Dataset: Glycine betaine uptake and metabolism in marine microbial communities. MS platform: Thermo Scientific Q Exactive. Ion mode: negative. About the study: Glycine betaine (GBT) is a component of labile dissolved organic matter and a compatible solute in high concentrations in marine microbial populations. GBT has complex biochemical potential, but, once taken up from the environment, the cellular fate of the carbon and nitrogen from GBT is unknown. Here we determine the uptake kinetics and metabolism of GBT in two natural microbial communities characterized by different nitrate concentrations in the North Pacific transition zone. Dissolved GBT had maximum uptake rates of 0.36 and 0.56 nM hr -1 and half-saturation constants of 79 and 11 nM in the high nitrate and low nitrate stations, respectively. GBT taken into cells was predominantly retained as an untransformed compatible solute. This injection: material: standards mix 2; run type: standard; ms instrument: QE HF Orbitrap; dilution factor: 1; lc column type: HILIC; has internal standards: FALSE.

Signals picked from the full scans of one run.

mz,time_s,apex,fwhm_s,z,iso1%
61.0005,21,1.5e6,45,-,-
61.0012,23,1.1e6,3,-,-
117.9276,25,1.4e6,56,-,-
107.0352,27,9.8e5,5,-,-
248.9734,28,2.4e7,545,-,-
60.9831,28,1.5e6,17,-,-
80.0106,31,2.4e6,33,-,-
137.9396,39,8.7e5,260,-,-
106.0400,44,3.1e6,5,-,-
107.0352,44,9.6e5,6,-,-
60.9834,46,1.3e6,14,-,-
61.0009,50,1.4e6,13,-,-
122.9665,51,2.3e6,4,-,-
100.9845,52,2.2e6,20,-,-
60.0079,54,1.9e6,14,-,-
122.9665,55,2.2e6,27,-,-
60.9831,59,1.5e6,20,-,-
106.0400,69,8.3e6,4,1,4
107.0352,69,2.2e6,4,-,-
132.0557,69,1.2e6,5,-,-
91.0291,69,8.5e5,4,-,-
83.0239,70,1.5e6,6,-,-
109.0397,70,1.3e6,4,-,-
145.0511,70,1.0e6,4,-,-
61.0006,71,1.5e6,19,-,-
61.0004,76,1.4e6,25,-,-
60.9829,82,1.6e6,6,-,-
60.9957,83,6.7e6,13,-,-
60.9879,88,6.7e6,25,-,-
106.0400,91,6.9e6,9,1,5
107.0352,91,2.0e6,4,-,-
83.0239,91,1.5e6,6,-,-
109.0397,91,1.3e6,5,-,-
132.0558,91,1.0e6,9,-,-
91.0290,91,9.2e5,9,-,-
60.9829,95,1.3e6,13,-,-
61.0005,97,1.5e6,41,-,-
60.9832,102,1.5e6,20,-,-
135.9442,104,1.9e6,13,-,-
106.0400,106,5.9e6,4,-,-
107.0352,106,1.7e6,4,-,-
144.9639,107,8.9e5,7,-,-
60.9880,111,7.3e6,34,-,-
60.9829,117,1.2e6,9,-,-
193.0900,118,1.2e6,6,-,-
61.0006,119,1.5e6,23,-,-
293.1762,119,1.1e6,8,1,15
135.9442,121,1.8e6,12,-,-
60.9832,121,1.6e6,19,-,-
135.9442,124,2.0e6,58,-,-
100.9845,124,1.0e6,81,-,-
287.1194,126,3.6e6,8,1,20
171.1384,127,1.4e6,10,-,-
135.0078,130,1.1e7,9,1,8
181.0501,130,8.9e6,8,1,11
60.0080,131,2.4e6,81,-,-
273.1037,131,1.1e6,13,-,-
157.1226,133,1.0e7,8,1,8
60.9832,134,1.4e6,15,-,-
60.9958,137,6.6e6,131,-,-
107.0492,137,3.7e6,15,1,9
289.0987,138,1.7e6,11,1,23
207.0119,139,2.4e6,9,1,11
143.1069,139,4.5e6,6,1,9
60.9826,139,8.8e5,5,-,-
61.0005,143,1.4e6,30,-,-
60.9832,146,1.4e6,9,-,-
106.0400,147,6.7e6,5,1,7
144.0446,147,5.8e6,14,1,8
107.0352,147,1.5e6,5,-,-
83.0239,147,1.2e6,9,-,-
109.0397,147,1.1e6,9,-,-
270.0268,148,6.8e6,7,1,10
93.0334,149,1.5e6,9,-,-
137.0235,149,3.2e6,8,1,6
129.0911,149,2.2e6,7,1,7
61.0015,150,1.1e6,4,-,-
246.1137,151,5.9e6,7,1,14
163.0757,153,1.9e6,8,1,10
60.9826,157,1.0e6,7,-,-
134.0060,159,1.3e6,6,-,-
175.0970,160,2.7e6,5,-,-
60.9831,160,1.5e6,26,-,-
115.0754,161,1.4e7,4,1,7
91.0209,161,1.3e7,4,-,-
145.0861,161,2.7e6,5,-,-
178.0538,161,2.1e6,4,-,-
451.3295,161,1.7e6,5,-,-
135.0442,161,1.2e6,3,-,-
74.9896,161,1.0e6,4,-,-
514.3250,161,9.8e5,4,-,-
73.0283,161,9.1e5,4,-,-
173.1177,161,8.9e5,6,-,-
99.0077,162,2.2e7,4,1,4
145.0498,162,1.7e7,4,1,7
225.1607,162,1.4e7,4,1,13
161.0812,162,1.0e7,4,1,7
101.0233,162,3.4e6,6,-,-
237.1245,162,1.1e6,4,1,10
61.9871,163,2.2e6,194,-,-
103.0390,163,1.7e6,6,-,-
101.0597,163,1.4e6,6,-,-
131.0704,163,3.4e6,5,1,7
61.0007,163,1.5e6,6,-,-
83.0239,166,1.4e6,4,-,-
109.0397,166,1.2e6,4,-,-
60.9836,168,1.1e6,8,-,-
106.0400,172,4.7e6,5,-,-
107.0352,172,1.5e6,5,-,-
132.0557,172,8.8e5,5,-,-
204.1238,173,7.6e6,24,-,-
337.9064,176,1.5e6,109,-,-
60.9831,178,1.5e6,14,-,-
60.0080,179,2.1e6,98,-,-
61.0004,179,1.4e6,39,-,-
134.0463,184,7.4e6,37,-,-
135.9441,184,1.7e6,9,-,-
106.0400,190,5.4e6,4,-,-
83.0239,190,1.5e6,4,-,-
109.0397,190,9.6e5,4,-,-
60.9831,193,1.5e6,7,-,-
121.0285,194,1.2e6,50,-,-
123.0111,196,1.1e7,33,1,3
131.0704,196,1.7e6,33,-,-
106.0400,198,7.0e6,5,-,-
83.0239,198,2.3e6,4,-,-
107.0352,198,1.7e6,5,-,-
109.0397,198,1.4e6,4,-,-
91.0290,198,1.1e6,4,-,-
82.0399,198,9.4e5,5,-,-
132.0558,198,8.5e5,5,-,-
140.9676,202,3.0e6,5,-,-
61.0011,202,1.3e6,14,-,-
135.9442,206,1.9e6,44,-,-
125.0346,207,3.0e6,19,1,6
106.0400,208,5.6e6,4,-,-
83.0239,208,1.8e6,4,-,-
109.0397,208,1.1e6,4,-,-
60.9829,210,1.3e6,15,-,-
140.9676,211,6.2e6,13,-,-
116.9275,211,2.6e6,17,-,-
61.0004,213,1.6e6,72,-,-
83.0239,216,1.2e6,6,-,-
61.0010,217,1.5e6,10,-,-
60.9831,218,1.2e6,8,-,-
106.0400,220,5.3e6,4,-,-
107.0352,220,1.6e6,4,-,-
132.0558,220,8.8e5,4,-,-
147.0654,222,1.6e6,28,-,-
60.9833,224,1.5e6,16,-,-
116.9275,226,2.1e6,14,-,-
164.1074,228,1.3e6,15,-,-
60.9879,229,6.9e6,100,-,-
61.0010,231,1.2e6,4,-,-
131.0340,233,1.1e6,29,-,-
99.0076,234,2.5e6,24,-,-
60.9830,236,1.4e6,11,-,-
61.0010,237,1.2e6,4,-,-
148.0620,238,1.3e7,22,-,-
106.0400,239,4.6e6,4,-,-
107.0352,239,1.4e6,4,-,-
83.0239,239,1.3e6,4,-,-
149.0654,242,9.0e5,20,-,-
135.9442,247,1.6e6,81,-,-
103.0390,247,1.1e6,66,-,-
60.9829,248,1.3e6,5,-,-
87.0440,249,9.0e5,35,-,-
108.0206,250,1.2e6,7,-,-
106.0400,252,3.2e6,11,-,-
60.9831,252,1.4e6,9,-,-
103.0390,252,1.3e6,14,-,-
107.0352,252,9.6e5,7,-,-
111.0189,253,3.8e6,15,1,5
153.0185,254,1.4e7,22,1,8
109.0284,254,1.6e6,23,-,-
108.0206,254,1.2e6,13,-,-
61.0004,256,1.4e6,29,-,-
60.0080,258,1.8e6,58,-,-
60.9832,259,1.3e6,7,-,-
134.0463,260,5.4e6,26,1,6
106.0400,260,4.8e6,6,1,6
60.9831,262,1.6e6,6,-,-
122.0237,272,2.3e6,28,1,11
108.9954,274,1.0e7,23,-,-
276.7995,275,1.7e6,13,-,-
126.9040,276,5.6e7,16,-,-
188.9049,276,2.0e6,15,-,-
226.8302,276,1.4e6,16,-,-
61.9871,277,2.9e6,7,-,-
316.7393,277,2.3e6,27,-,-
318.7376,277,1.1e6,26,-,-
106.0400,278,5.8e6,3,1,5
107.0352,278,1.7e6,4,-,-
83.0239,278,1.3e6,7,-,-
109.0396,278,1.1e6,3,-,-
106.0400,283,3.5e6,5,-,-
135.0303,283,1.8e6,18,1,7
61.9871,286,1.8e7,19,-,-
146.9651,286,1.0e6,18,-,-
60.9830,290,1.4e6,17,-,-
115.0390,291,8.6e5,36,-,-
106.0400,294,7.8e6,4,1,5
107.0352,294,2.0e6,4,-,-
83.0239,294,1.3e6,5,-,-
109.0397,294,9.7e5,4,-,-
132.0557,294,9.3e5,4,-,-
60.9879,298,7.1e6,96,-,-
93.0002,298,8.8e5,17,-,-
60.9829,300,1.5e6,7,-,-
91.0290,300,1.1e6,4,-,-
61.0005,302,1.5e6,47,-,-
106.0400,304,8.3e6,4,-,-
83.0239,304,2.2e6,4,-,-
107.0352,304,2.2e6,5,-,-
109.0397,304,1.5e6,4,-,-
132.0558,304,1.1e6,6,-,-
92.0243,304,8.8e5,4,-,-
82.0399,304,8.8e5,4,-,-
60.9831,306,1.4e6,21,-,-
60.0080,313,1.9e6,27,-,-
60.9831,313,1.4e6,8,-,-
60.9958,314,7.0e6,41,-,-
61.0005,316,1.5e6,19,-,-
134.0462,319,1.2e7,27,1,6
166.0172,322,1.2e7,31,-,-
60.9827,324,1.5e6,10,-,-
73.0283,328,5.4e6,34,1,4
106.0399,330,6.4e6,6,1,6
83.0239,330,1.6e6,4,-,-
107.0352,330,1.5e6,6,-,-
109.0396,330,1.1e6,4,-,-
91.0290,330,9.1e5,5,-,-
132.0557,330,8.6e5,6,-,-
60.0079,337,1.9e6,33,-,-
61.0004,337,1.6e6,43,-,-
60.9830,340,1.3e6,9,-,-
60.9831,350,1.4e6,7,-,-
60.9957,355,6.7e6,36,-,-
106.0399,356,6.6e6,4,-,-
132.0557,356,8.5e5,4,-,-
94.9796,357,2.0e6,40,-,-
111.0189,358,4.8e6,27,-,-
243.0623,360,2.6e6,26,1,13
60.9832,360,1.4e6,27,-,-
61.0006,364,1.5e6,22,-,-
60.9832,365,1.3e6,6,-,-
60.9824,372,1.2e6,5,-,-
103.0390,374,4.8e6,39,-,-
61.0004,375,1.6e6,61,-,-
107.0352,377,1.1e6,15,-,-
61.0037,378,9.2e5,4,-,-
60.9958,380,6.5e6,26,-,-
124.0506,380,8.8e5,17,-,-
60.0080,381,1.8e6,37,1,8
61.9871,382,2.0e6,51,-,-
83.0239,384,1.0e6,8,-,-
61.0007,387,1.3e6,4,-,-
135.0302,390,1.8e6,5,-,-
60.9879,392,6.9e6,13,-,-
106.0400,392,6.0e6,4,1,4
107.0352,392,1.4e6,4,-,-
83.0239,392,1.3e6,4,-,-
109.0397,392,1.1e6,4,-,-
60.0079,393,1.9e6,8,-,-
60.9829,394,1.5e6,13,-,-
61.0012,395,1.4e6,6,-,-
60.9833,398,1.5e6,6,-,-
122.0237,401,1.2e6,14,-,-
135.0303,402,3.2e6,21,1,6
106.0399,403,4.6e6,5,-,-
107.0352,403,1.3e6,5,-,-
83.0239,403,1.3e6,5,-,-
109.0396,403,9.5e5,5,-,-
60.9878,404,7.4e6,20,-,-
61.0011,410,1.3e6,6,-,-
61.9960,411,1.0e6,543,-,-
122.0237,416,1.6e6,17,-,-
60.0080,418,2.4e6,21,1,7
60.9958,421,7.4e6,130,-,-
60.9827,425,1.3e6,7,-,-
60.0080,428,2.8e6,89,1,6
61.0004,430,1.6e6,15,-,-
172.0067,432,5.6e6,24,1,7
60.9830,433,1.5e6,9,-,-
106.0399,434,8.9e6,5,1,4
107.0352,434,2.5e6,5,-,-
83.0239,434,1.9e6,6,-,-
109.0397,434,1.6e6,7,-,-
132.0557,434,1.1e6,5,-,-
145.0511,434,1.0e6,4,-,-
91.0290,434,9.9e5,4,-,-
61.9871,438,2.1e6,44,-,-
61.0005,441,1.4e6,33,-,-
106.0399,442,5.2e6,4,-,-
94.9796,442,1.6e6,9,-,-
124.9904,444,1.5e7,27,-,-
60.9829,444,1.3e6,18,-,-
61.0171,446,8.5e5,4,-,-
106.0400,451,6.1e6,4,-,-
107.0352,451,2.0e6,4,-,-
94.9795,451,1.4e6,19,-,-
145.0511,451,9.4e5,4,-,-
101.0318,452,1.3e6,4,-,-
103.0389,454,1.1e6,5,-,-
61.0010,458,1.0e6,8,-,-
101.0233,461,1.8e8,71,-,-
137.0235,461,2.7e6,24,-,-
73.0283,461,1.2e6,86,-,-
60.9834,461,1.3e6,26,-,-
93.0335,461,1.1e6,27,-,-
328.0457,466,5.0e6,29,1,11
60.9880,468,6.7e6,30,-,-
102.0266,470,8.2e6,70,1,14
60.9832,472,1.5e6,12,-,-
75.0076,472,1.8e6,117,-,-
61.0006,474,1.4e6,23,-,-
103.0389,475,2.9e7,32,-,-
180.8416,475,1.8e6,27,-,-
107.0352,477,1.8e6,4,-,-
83.0239,477,1.2e6,4,-,-
109.0397,477,9.4e5,5,-,-
128.0343,477,8.7e5,33,-,-
142.9164,478,5.3e6,26,-,-
80.9157,479,3.5e7,24,-,-
78.9177,479,3.0e7,24,-,-
140.9184,479,5.0e6,25,-,-
180.8264,479,1.6e6,32,-,-
104.0423,479,1.4e6,30,-,-
182.8244,480,3.0e6,32,-,-
178.8435,481,2.0e6,27,-,-
184.8224,481,1.5e6,30,-,-
60.9831,482,1.4e6,19,-,-
106.0400,482,5.1e6,5,1,6
303.6815,482,1.5e6,40,-,-
117.0183,482,1.4e6,36,-,-
145.0511,482,9.2e5,5,-,-
61.0011,484,1.1e6,7,-,-
267.0739,485,4.5e6,17,1,14
85.0283,486,1.2e6,34,-,-
61.0171,486,8.6e5,11,-,-
292.1043,490,1.4e6,34,-,-
107.0352,494,1.1e6,8,-,-
60.9879,496,6.7e6,22,-,-
60.9833,498,1.4e6,11,-,-
61.0007,505,1.4e6,23,-,-
106.0400,508,5.1e6,4,-,-
107.0352,508,1.3e6,5,-,-
61.0011,508,1.2e6,4,-,-
132.0558,508,8.7e5,4,-,-
60.9830,509,1.6e6,18,-,-
300.0092,510,1.5e6,10,1,10
242.0783,514,4.0e6,15,1,9
74.9926,515,1.4e6,62,-,-
61.0006,516,1.5e6,25,-,-
155.0012,518,6.2e6,14,1,3
106.0400,518,5.0e6,6,1,6
107.0352,518,1.8e6,4,-,-
109.0397,518,1.2e6,5,-,-
83.0239,518,1.2e6,6,-,-
60.0080,519,1.9e6,33,-,-
150.0413,523,1.5e6,14,1,6
116.9275,524,9.7e5,23,-,-
60.9879,525,7.1e6,27,-,-
60.9831,525,1.3e6,23,-,-
117.0183,528,9.9e5,32,-,-
74.9926,529,1.6e6,35,-,-
90.9702,529,1.1e6,81,-,-
106.0400,531,3.9e6,5,-,-
80.9157,533,2.0e6,4,-,-
78.9177,533,1.5e6,4,-,-
100.9845,533,1.2e6,4,-,-
134.8937,539,2.1e6,43,-,-
60.9837,539,1.1e6,11,-,-
60.9831,542,1.1e6,12,-,-
106.0400,544,4.5e6,4,1,7
258.0566,544,1.7e6,31,1,13
107.0352,544,1.4e6,4,-,-
83.0239,544,1.1e6,5,-,-
256.0595,545,4.7e6,33,-,-
109.0397,545,8.9e5,4,-,-
137.0347,547,2.9e6,9,1,7
93.0447,547,1.7e6,10,1,7
131.8890,548,9.8e5,5,-,-
103.0389,549,1.6e6,12,-,-
106.0400,554,4.1e6,11,-,-
129.8920,556,1.8e6,9,-,-
61.9871,557,2.1e6,4,-,-
138.0221,559,4.1e6,19,-,-
107.0352,563,1.1e6,20,-,-
130.8883,564,2.0e7,35,1,11
132.8669,564,1.2e6,57,-,-
61.9871,565,2.6e6,7,-,-
134.8826,567,1.4e6,36,1,8
94.9239,567,1.2e6,33,-,-
83.0239,567,1.1e6,20,-,-
146.0814,567,8.6e5,13,1,10
128.8912,568,1.7e7,35,1,13
282.0847,568,3.6e6,14,1,11
318.0614,568,3.2e6,14,-,-
320.0584,568,1.0e6,13,1,11
